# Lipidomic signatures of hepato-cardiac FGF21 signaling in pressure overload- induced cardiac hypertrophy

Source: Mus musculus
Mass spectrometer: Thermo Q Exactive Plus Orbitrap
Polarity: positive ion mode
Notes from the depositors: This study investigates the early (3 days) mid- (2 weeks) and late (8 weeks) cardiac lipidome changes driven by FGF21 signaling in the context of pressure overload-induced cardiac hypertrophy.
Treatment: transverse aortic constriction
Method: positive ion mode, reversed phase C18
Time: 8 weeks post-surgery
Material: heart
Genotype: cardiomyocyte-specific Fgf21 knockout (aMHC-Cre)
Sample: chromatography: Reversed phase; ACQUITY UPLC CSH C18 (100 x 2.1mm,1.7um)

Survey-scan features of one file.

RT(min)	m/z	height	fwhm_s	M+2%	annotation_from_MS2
18.99	259.1806	8.1e6	8	-
18.99	290.2227	7.1e6	13	-
18.99	175.1233	7.1e6	13	-
18.99	190.1342	6.7e6	15	-
18.99	190.1230	6.0e6	26	-
18.99	273.2074	6.0e6	108	-
18.99	220.1447	5.9e6	222	-
18.99	290.2339	5.8e6	285	-
18.99	252.1707	5.7e6	26	-
18.99	206.1291	5.5e6	8	-
18.99	280.2495	5.4e6	22	-
18.99	280.2020	5.2e6	15	-
18.99	233.1763	5.2e6	13	-
18.99	202.1189	5.1e6	12	-
18.99	307.2605	5.0e6	13	-
18.99	291.2180	4.6e6	232	-
18.99	229.1549	4.6e6	44	-
18.99	274.2278	4.6e6	12	-
18.99	176.1074	4.5e6	8	-
18.99	287.2230	4.5e6	12	-
18.99	284.2121	4.4e6	7	-
18.99	267.1816	4.3e6	21	-
18.99	247.1806	4.1e6	276	-
18.99	266.1864	3.9e6	138	-
18.99	164.1185	3.8e6	24	-
18.99	201.1600	3.7e6	362	-
18.99	259.1918	3.7e6	8	-
18.99	246.1603	3.6e6	15	-
18.99	304.2496	3.6e6	364	-
18.99	274.1915	3.2e6	13	-
18.99	301.2387	3.2e6	254	-
18.99	256.1809	3.2e6	10	-
18.99	178.1076	3.1e6	12	-
18.99	268.2383	3.1e6	10	-
18.99	276.2179	3.0e6	14	-
18.99	167.1545	2.8e6	202	-
18.99	294.2652	2.6e6	13	-
18.99	314.2227	2.6e6	13	-
18.99	305.2337	2.6e6	35	-
18.99	247.1443	2.6e6	24	-
18.99	302.2227	2.5e6	12	-
18.99	188.1437	2.3e6	12	-
18.99	288.2071	2.3e6	13	-
18.99	292.2022	2.2e6	58	-
18.99	214.1915	2.2e6	12	-
18.99	216.1345	2.2e6	12	-
18.99	262.2027	2.1e6	12	-
18.99	346.2602	2.1e6	10	-
18.99	281.1972	2.1e6	160	-
18.99	201.1389	2.1e6	19	-
18.99	278.1864	2.0e6	251	-
18.99	321.2762	2.0e6	19	-
18.99	227.1392	2.0e6	28	-
18.99	304.2384	2.0e6	15	-
18.99	270.1965	2.0e6	10	-
18.99	219.1606	1.9e6	269	-
18.99	331.2493	1.9e6	15	-
18.99	216.1498	1.9e6	30	-
18.99	318.2290	1.8e6	14	-
18.99	308.2445	1.8e6	316	-
18.99	317.2337	1.8e6	13	-
18.99	316.2384	1.8e6	10	-
18.99	295.2492	1.8e6	15	-
18.99	319.2493	1.8e6	24	-
18.99	232.1447	1.7e6	26	-
18.99	303.2544	1.7e6	104	-
18.99	254.1500	1.7e6	15	-
18.99	269.2224	1.6e6	231	-
18.99	225.1235	1.6e6	65	-
18.99	361.3076	1.5e6	8	-
18.99	207.1130	1.3e6	258	-
18.99	275.1755	1.3e6	104	-
18.99	159.0919	1.3e6	90	-
18.99	307.2129	1.3e6	62	-
18.99	346.2966	1.2e6	197	-
18.99	293.1972	1.1e6	281	-
18.99	248.1871	1.1e6	16	-
18.99	305.2450	1.1e6	30	-
18.99	159.1130	1.1e6	17	-
18.99	335.2442	1.1e6	207	-
18.99	170.1654	1.0e6	357	-
18.99	323.2442	1.0e6	21	-
18.99	276.1708	1.0e6	371	-
19.02	191.1545	1.6e8	24	1	C12H19N2+
19.02	177.1389	9.2e7	19	-	C11H17N2+
19.02	246.1966	5.7e7	12	-
19.02	276.2072	5.0e7	12	6
19.02	228.1708	4.3e7	15	21
19.02	237.1711	4.2e7	14	-
19.02	194.1655	3.8e7	17	-	C11H20N3+
19.02	197.1651	3.3e7	17	-
19.02	241.2023	3.1e7	12	-
19.02	232.1810	3.1e7	12	-	C14H22N3+
19.02	277.2387	2.8e7	10	8
19.02	263.2231	2.4e7	12	10
19.02	249.2075	2.2e7	12	9
19.02	260.2122	2.0e7	12	-
19.02	248.2122	2.0e7	12	17
19.02	196.1811	1.8e7	12	-	C11H22N3+
19.02	264.2183	1.8e7	12	17
